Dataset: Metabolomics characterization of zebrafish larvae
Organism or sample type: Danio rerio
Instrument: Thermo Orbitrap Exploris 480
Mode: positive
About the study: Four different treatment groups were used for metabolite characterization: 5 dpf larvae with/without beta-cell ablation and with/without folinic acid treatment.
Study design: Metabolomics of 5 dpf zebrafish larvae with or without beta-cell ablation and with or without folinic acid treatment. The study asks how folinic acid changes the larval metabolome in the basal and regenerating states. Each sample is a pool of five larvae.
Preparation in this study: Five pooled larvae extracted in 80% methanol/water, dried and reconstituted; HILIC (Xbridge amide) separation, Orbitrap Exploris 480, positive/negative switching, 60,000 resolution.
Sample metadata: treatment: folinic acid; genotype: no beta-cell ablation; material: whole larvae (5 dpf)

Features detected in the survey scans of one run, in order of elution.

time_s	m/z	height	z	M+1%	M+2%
170	253.165	1.5e5	-	-	-
170	459.146	1.4e5	-	-	-
170	676.455	1.2e5	-	-	-
170	172.097	1.2e5	-	-	-
170	814.524	1.2e5	-	-	-
170	148.039	1.2e5	-	-	-
170	204.123	1.2e5	-	-	-
170	205.159	1.1e5	-	-	-
170	716.450	1.1e5	-	-	-
170	862.565	1.0e5	-	-	-
170	226.165	1.0e5	-	-	-
170	405.357	9.6e4	-	-	-
170	356.132	9.6e4	-	-	-
170	702.470	9.5e4	-	-	-
170	785.508	7.4e4	-	-	-
170	334.332	7.2e4	-	-	-
170	843.729	6.9e4	-	-	-
171	650.439	5.9e5	1	37	-
171	596.335	5.0e5	1	39	21
171	286.102	4.6e5	-	-	-
171	705.589	4.5e5	-	-	-
171	378.358	4.0e5	1	26	-
171	358.140	3.9e5	-	-	-
171	887.564	3.7e5	1	56	-
171	522.237	3.3e5	-	-	-
171	361.331	3.1e5	1	31	-
171	580.148	2.6e5	-	-	-
171	361.107	1.9e5	-	-	-
171	636.424	1.7e5	1	40	-
171	741.591	1.7e5	-	-	-
171	358.111	1.6e5	-	-	-
171	223.154	1.5e5	-	-	-
171	258.170	1.5e5	-	-	-
171	272.086	1.1e5	-	-	-
171	376.223	1.1e5	-	-	-
171	653.549	9.8e4	-	-	-
171	343.096	8.5e4	-	-	-
172	160.133	3.2e5	-	-	-
172	269.071	1.7e5	-	-	-
172	267.180	1.2e5	-	-	-
172	622.406	1.1e5	-	-	-
172	328.233	1.0e5	-	-	-
172	627.535	7.4e5	-	-	-
172	434.174	5.1e5	1	24	-
172	580.361	4.9e5	1	33	-
172	377.157	4.4e5	1	18	-
172	278.089	4.0e5	-	-	-
172	228.159	2.0e5	-	-	-
172	475.360	1.5e5	-	-	-
172	100.076	1.4e5	-	-	-
172	606.376	1.3e5	-	-	-
172	533.325	1.3e5	-	-	-
172	358.244	1.1e5	-	-	-
172	812.543	1.1e5	-	-	-
172	863.565	1.1e5	-	-	-
172	851.563	9.1e4	-	-	-
172	361.035	8.4e4	-	-	-
173	269.086	6.8e5	-	-	-
173	482.324	6.7e5	1	23	-
173	439.353	6.7e5	1	27	-
173	450.358	6.5e5	1	30	-
173	372.311	6.5e5	-	-	-
173	570.284	6.2e5	1	41	-
173	377.059	5.9e5	1	19	-
173	516.309	5.8e5	1	36	-
173	256.090	5.7e5	-	-	-
173	184.073	5.0e5	-	-	-
173	370.295	4.9e5	-	-	-
173	445.106	4.6e5	-	-	-
173	358.295	4.5e5	-	-	-
173	546.356	4.4e5	-	-	-
173	433.306	4.0e5	1	36	-
173	556.302	4.0e5	1	30	-
173	223.054	3.9e5	-	-	-
173	508.341	3.8e5	-	-	-
173	214.180	3.6e5	-	-	-
173	621.303	3.4e5	-	-	-
173	361.274	3.4e5	-	-	-
173	556.340	3.4e5	1	40	-
173	268.118	3.3e5	-	-	-
173	392.280	3.3e5	-	-	-
173	880.513	3.1e5	-	-	-
173	385.274	2.9e5	-	-	-
173	308.070	2.9e5	-	-	-
173	371.327	2.9e5	-	-	-
173	212.118	2.9e5	-	-	-
173	422.327	2.8e5	-	-	-
173	356.280	2.7e5	-	-	-
173	492.308	2.7e5	-	-	-
173	603.293	2.7e5	1	44	-
173	448.342	2.6e5	-	-	-
173	386.327	2.5e5	-	-	-
173	448.036	2.4e5	-	-	-
173	596.372	2.3e5	-	-	-
173	584.334	2.3e5	-	-	-
173	335.189	2.2e5	-	-	-
173	680.386	2.2e5	-	-	-
173	528.272	2.1e5	-	-	-
173	240.232	2.1e5	-	-	-
173	636.358	2.1e5	-	-	-
173	142.087	2.1e5	-	-	-
173	524.299	2.0e5	-	-	-
173	179.078	2.0e5	-	-	-
173	573.302	2.0e5	-	-	-
173	550.347	2.0e5	-	-	-
173	508.221	1.9e5	-	-	-
173	457.364	1.9e5	-	-	-
173	666.434	1.8e5	-	-	-
173	344.280	1.8e5	-	-	-
173	721.586	1.8e5	1	41	-
173	232.191	1.8e5	-	-	-
173	366.264	1.8e5	-	-	-
173	413.338	1.8e5	-	-	-
173	524.335	1.7e5	-	-	-
173	506.324	1.6e5	-	-	-
173	338.171	1.6e5	-	-	-
173	483.379	1.6e5	-	-	-
173	638.330	1.6e5	-	-	-
173	594.376	1.6e5	-	-	-
173	480.277	1.4e5	-	-	-
173	417.278	1.4e5	-	-	-
173	636.388	1.4e5	-	-	-
173	502.292	1.4e5	-	-	-
173	564.307	1.4e5	-	-	-
173	562.286	1.4e5	-	-	-
173	313.274	1.4e5	-	-	-
173	510.355	1.3e5	-	-	-
173	553.200	1.3e5	-	-	-
173	350.171	1.3e5	-	-	-
173	645.303	1.3e5	-	-	-
173	414.358	1.2e5	-	-	-
173	310.131	1.2e5	-	-	-
173	548.305	1.1e5	-	-	-
173	436.306	1.1e5	-	-	-
173	176.074	1.1e5	-	-	-
173	662.329	9.7e4	-	-	-
173	397.312	9.5e4	-	-	-
173	417.336	9.3e4	-	-	-
173	412.342	8.3e4	-	-	-
173	304.158	8.2e4	-	-	-
173	548.368	8.0e4	-	-	-
173	355.259	7.9e4	-	-	-
174	590.322	7.4e5	1	37	-
174	636.315	4.3e5	1	41	-
174	461.113	3.2e5	-	-	-
174	454.293	2.5e5	-	-	-
174	489.096	2.1e5	-	-	-
174	478.292	2.0e5	-	-	-
174	396.311	1.7e5	-	-	-
174	243.059	1.5e5	-	-	-
174	230.140	1.3e5	-	-	-
174	316.248	1.1e5	-	-	-
174	582.318	9.0e4	-	-	-
174	196.097	2.2e5	-	-	-
174	304.300	1.7e5	-	-	-
174	419.151	1.4e5	-	-	-
174	320.106	1.3e5	-	-	-
174	577.368	1.3e5	-	-	-
174	628.405	1.3e5	-	-	-
174	489.315	1.2e5	-	-	-
174	840.569	1.2e5	-	-	-
174	415.201	1.0e5	-	-	-
174	453.351	8.4e4	-	-	-
174	346.132	6.9e4	-	-	-
175	346.310	1.0e5	-	-	-
175	445.288	9.7e4	-	-	-
175	555.354	8.2e4	-	-	-
176	89.107	1.3e5	-	-	-
176	191.091	1.1e5	-	-	-
176	511.328	9.0e4	-	-	-
176	197.092	1.7e5	-	-	-
176	245.186	1.5e5	-	-	-
176	181.069	1.5e5	-	-	-
176	401.262	9.8e4	2	59	-
176	423.275	9.5e4	-	-	-
176	364.142	9.5e4	-	-	-
176	226.129	9.0e4	-	-	-
176	696.438	8.8e4	-	-	-
176	379.249	8.2e4	-	-	-
176	277.158	7.4e4	-	-	-
176	533.341	6.9e4	-	-	-
177	330.337	1.9e5	-	-	-
177	317.305	1.6e5	-	-	-
177	432.134	1.4e5	-	-	-
177	652.412	1.2e5	1	31	-
177	132.102	1.2e5	-	-	-
177	238.094	9.8e4	-	-	-
177	350.121	8.8e4	-	-	-
177	274.238	8.0e4	-	-	-
178	608.387	1.8e5	1	29	-
179	746.533	4.3e5	1	44	11
179	564.359	2.5e5	1	29	-
179	302.086	2.1e5	-	-	-
179	788.546	1.7e5	1	51	-
179	603.535	1.7e5	-	-	-
179	850.560	1.5e5	-	-	-
179	184.133	1.3e5	-	-	-
179	316.212	4.8e5	1	17	-
179	162.055	1.7e5	-	-	-
179	854.575	1.5e5	-	-	-
179	202.144	1.2e5	-	-	-
179	247.210	7.8e4	-	-	-
179	334.332	7.8e4	-	-	-
179	295.165	7.0e4	-	-	-
180	476.307	5.3e5	1	25	-
180	165.051	1.7e5	-	-	-
180	604.355	7.0e4	-	-	-
181	263.142	1.7e5	-	-	-
181	242.065	7.4e4	-	-	-
181	560.329	7.0e4	-	-	-
181	334.059	1.0e5	-	-	-
181	321.156	9.1e4	-	-	-
182	97.040	1.7e5	-	-	-
182	297.124	8.0e4	-	-	-
183	880.591	2.0e5	1	52	-
183	242.092	7.9e4	-	-	-
184	274.274	2.8e5	1	20	-
185	276.146	2.8e5	-	-	-
185	678.471	1.2e5	-	-	-
185	419.373	1.1e5	-	-	-
185	277.138	9.4e4	-	-	-
185	387.112	8.5e4	-	-	-
186	355.070	1.2e5	-	-	-
186	480.426	1.1e5	1	34	-
186	299.101	1.1e5	-	-	-
188	436.400	2.4e5	-	-	-
188	223.064	1.2e5	-	-	-
188	322.097	8.4e4	-	-	-
188	371.101	2.4e5	1	35	20
189	656.226	8.0e4	1	59	46
189	445.120	7.3e4	1	43	-
189	632.191	7.0e4	-	-	-
190	346.234	1.1e5	-	-	-
192	112.051	1.1e5	-	-	-
192	631.194	1.9e5	-	-	-
192	420.405	1.4e5	1	26	-
192	284.179	1.3e5	-	-	-
192	397.329	1.3e5	-	-	-
192	328.233	9.6e4	-	-	-
192	116.071	9.2e4	-	-	-
192	732.482	7.6e4	-	-	-
192	546.488	7.3e4	-	-	-
193	864.575	4.3e5	-	-	-
193	190.064	4.0e5	1	8	-
197	247.094	1.1e5	-	-	-
197	233.079	1.0e5	-	-	-
199	865.578	2.7e5	1	25	-
199	349.183	1.6e5	-	-	-
199	258.060	1.0e5	-	-	-
199	277.105	8.5e4	-	-	-
199	810.598	7.6e4	1	52	-
200	240.181	4.7e5	1	14	-
200	261.131	4.0e5	-	-	-
200	454.389	2.7e5	1	27	-
200	284.207	2.6e5	-	-	-
200	443.384	1.7e5	1	32	-
200	177.112	1.4e5	-	-	-
200	872.580	1.1e5	1	60	-
200	794.596	1.0e5	1	56	-
200	213.153	7.6e4	-	-	-
200	246.243	7.3e4	-	-	-
201	898.595	2.9e5	1	53	-
201	305.157	2.7e5	-	-	-
201	414.358	2.0e5	-	-	-
201	226.165	1.9e5	-	-	-
201	605.551	1.5e5	1	38	-
201	746.570	1.2e5	-	-	-
201	494.442	1.1e5	-	-	-
201	270.191	1.0e5	-	-	-
201	664.456	1.0e5	-	-	-
201	830.557	1.0e5	1	51	-
201	762.492	9.3e4	1	44	-
201	501.359	9.1e4	-	-	-
201	882.609	8.4e4	-	-	-
201	393.210	7.8e4	-	-	-
201	538.468	7.6e4	-	-	-
201	788.580	7.4e4	-	-	-
201	148.039	2.0e5	-	-	-
201	137.047	1.0e5	-	-	-
202	129.066	7.1e4	-	-	-
204	442.389	7.4e4	-	-	-
207	249.157	1.4e5	-	-	-
207	776.508	1.1e5	-	-	-
207	856.547	8.7e4	-	-	-
208	101.071	4.6e5	-	-	-
208	196.154	1.1e5	-	-	-
208	203.139	8.5e4	-	-	-
208	87.055	8.2e4	-	-	-
208	792.567	7.7e4	-	-	-
209	790.560	5.3e5	-	-	-
209	133.086	1.1e5	-	-	-
210	173.078	4.8e5	1	7	-
210	182.139	7.1e4	-	-	-
211	108.056	6.6e5	1	6	-
211	89.060	2.6e5	-	-	-
211	800.522	1.2e5	1	54	-
211	82.048	9.5e4	-	-	-
211	121.076	8.7e4	-	-	-
212	450.416	7.3e5	1	25	-
212	456.405	6.3e5	1	30	-
212	216.087	5.4e5	1	12	-
212	327.201	4.9e5	1	14	-
212	544.339	4.6e5	1	26	-
212	480.345	4.2e5	1	25	-
212	244.081	3.8e5	1	9	-
212	638.337	3.7e5	1	36	-
212	433.389	3.7e5	1	29	-
212	621.311	3.6e5	1	37	-
212	345.232	2.8e5	-	-	-
212	449.802	2.5e5	2	65	-
212	590.322	2.3e5	1	34	16
212	346.332	2.1e5	1	19	-
212	371.228	2.0e5	-	-	-
212	183.149	1.8e5	-	-	-
212	194.057	1.7e5	-	-	-
212	572.371	1.6e5	1	24	-
212	464.387	1.6e5	1	24	-
212	318.181	1.4e5	-	-	-
212	87.625	1.4e5	-	-	-
212	663.454	1.3e5	-	-	-
212	852.601	1.2e5	1	54	-
212	297.081	1.2e5	-	-	-
212	666.368	1.2e5	1	40	-
212	866.625	1.1e5	1	33	-
212	212.092	1.1e5	-	-	-
212	391.285	1.1e5	-	-	-
212	764.552	1.0e5	1	37	-
212	734.538	1.0e5	1	49	-
212	720.526	1.0e5	-	-	-
212	598.387	1.0e5	-	-	-
212	364.100	9.9e4	-	-	-
212	209.165	9.4e4	-	-	-
212	569.315	8.8e4	2	95	-
212	596.371	8.7e4	-	-	-
212	788.668	8.7e4	-	-	-
212	186.058	8.6e4	-	-	-
212	676.499	8.5e4	-	-	-
212	706.508	8.5e4	-	-	-
212	479.345	8.4e4	2	51	-
212	406.389	8.3e4	-	-	-
212	313.075	8.3e4	-	-	-
212	632.474	7.8e4	-	-	-
212	370.295	7.7e4	-	-	-
212	750.538	7.7e4	-	-	-
212	428.778	7.7e4	-	-	-
212	149.023	7.5e4	-	-	-
212	888.648	7.4e4	-	-	-
212	125.071	7.1e4	-	-	-
212	285.098	7.1e4	-	-	-
212	747.573	6.8e4	-	-	-
212	362.242	1.3e5	-	-	-
212	185.038	1.1e5	-	-	-
212	260.054	9.2e4	-	-	-
212	272.233	8.1e4	-	-	-
213	190.097	5.6e5	1	12	-
213	791.563	2.5e5	-	-	-
213	675.676	2.5e5	1	42	-
213	184.073	2.0e5	-	-	-
213	267.157	1.2e5	-	-	-
213	143.081	9.4e4	-	-	-
214	385.318	1.1e5	-	-	-
216	83.060	1.4e5	-	-	-
216	74.060	8.4e4	-	-	-
216	140.082	7.1e4	-	-	-
218	145.097	2.0e5	-	-	-
218	103.087	1.8e5	-	-	-
218	110.071	9.2e4	-	-	-
218	222.110	9.0e4	-	-	-
218	784.491	1.7e5	1	50	-
218	188.103	1.7e5	-	-	-
218	178.086	7.8e4	-	-	-
219	548.372	3.4e5	1	36	-
219	221.092	2.2e5	-	-	-
219	814.687	1.3e5	-	-	-
219	222.113	1.2e5	-	-	-
219	590.382	8.2e4	-	-	-
222	798.564	8.8e4	1	41	-
223	79.021	4.5e5	-	-	-
223	546.355	2.2e5	1	27	-
223	536.371	2.1e5	1	38	-
223	466.330	2.0e5	1	31	-
223	528.308	9.6e4	-	-	-
223	94.729	8.7e4	-	-	-
223	452.314	8.1e4	-	-	-
225	94.729	1.2e5	-	-	-
225	202.073	7.7e4	-	-	-
226	512.361	1.3e5	-	-	-
226	527.380	1.2e5	-	-	-
226	524.319	8.5e4	-	-	-
228	578.418	7.2e5	1	31	-
228	538.387	4.9e5	1	32	-
228	177.043	1.5e5	-	-	-
228	873.075	1.1e5	1	68	66
228	494.359	9.8e4	-	-	-
228	336.053	9.1e4	-	-	-
228	740.523	9.1e4	-	-	-
229	709.073	7.4e5	-	-	-
229	518.322	4.9e5	1	24	-
229	802.538	3.9e5	1	48	-
229	707.076	1.9e5	-	-	-
